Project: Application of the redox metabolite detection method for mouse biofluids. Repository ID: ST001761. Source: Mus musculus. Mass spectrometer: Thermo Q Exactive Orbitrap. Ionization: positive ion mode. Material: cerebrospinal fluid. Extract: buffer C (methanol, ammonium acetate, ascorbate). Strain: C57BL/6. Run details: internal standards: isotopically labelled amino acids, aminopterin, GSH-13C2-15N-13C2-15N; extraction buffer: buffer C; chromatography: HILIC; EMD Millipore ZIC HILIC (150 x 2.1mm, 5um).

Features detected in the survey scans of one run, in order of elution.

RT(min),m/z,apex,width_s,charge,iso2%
14.06,277.179,3.5e4,154,-,-
14.06,199.091,3.4e4,20,-,-
14.06,327.252,3.2e4,70,-,-
14.06,136.112,2.7e4,45,-,-
14.06,261.121,2.7e4,23,-,-
14.06,120.044,2.7e4,25,-,-
14.06,148.110,2.5e4,11,-,-
14.06,177.109,2.5e4,17,-,-
14.06,143.082,2.4e4,37,-,-
14.06,304.299,2.3e4,11,-,-
14.06,344.227,2.3e4,10,-,-
14.06,104.107,2.0e4,8,-,-
14.06,177.087,1.7e4,14,-,-
14.08,209.075,7.4e4,18,-,-
14.08,267.112,4.2e4,19,-,-
14.08,158.118,4.0e4,192,-,-
14.08,226.086,4.0e4,26,-,-
14.08,178.123,3.9e4,326,-,-
14.08,266.078,3.6e4,19,-,-
14.08,172.097,3.4e4,151,-,-
14.08,180.087,3.2e4,52,-,-
14.08,193.122,2.6e4,29,-,-
14.08,121.076,2.3e4,33,-,-
14.08,138.103,2.3e4,14,-,-
14.08,278.247,2.2e4,24,-,-
14.08,685.201,1.9e4,21,-,-
14.08,297.058,1.9e4,21,-,-
14.08,290.268,1.8e4,11,-,-
14.11,249.067,4.7e4,17,-,-
14.11,251.135,3.1e4,15,-,-
14.13,84.081,8.9e4,22,-,-
14.13,358.200,4.0e4,20,-,-
14.13,127.112,3.3e4,114,-,-
14.13,570.456,2.5e4,24,-,-
14.13,191.103,2.3e4,18,-,-
14.13,400.305,2.0e4,26,-,-
14.13,203.143,1.9e4,15,-,-
14.16,374.062,4.4e4,179,-,-
14.16,154.123,4.4e4,24,-,-
14.16,111.055,3.2e4,178,-,-
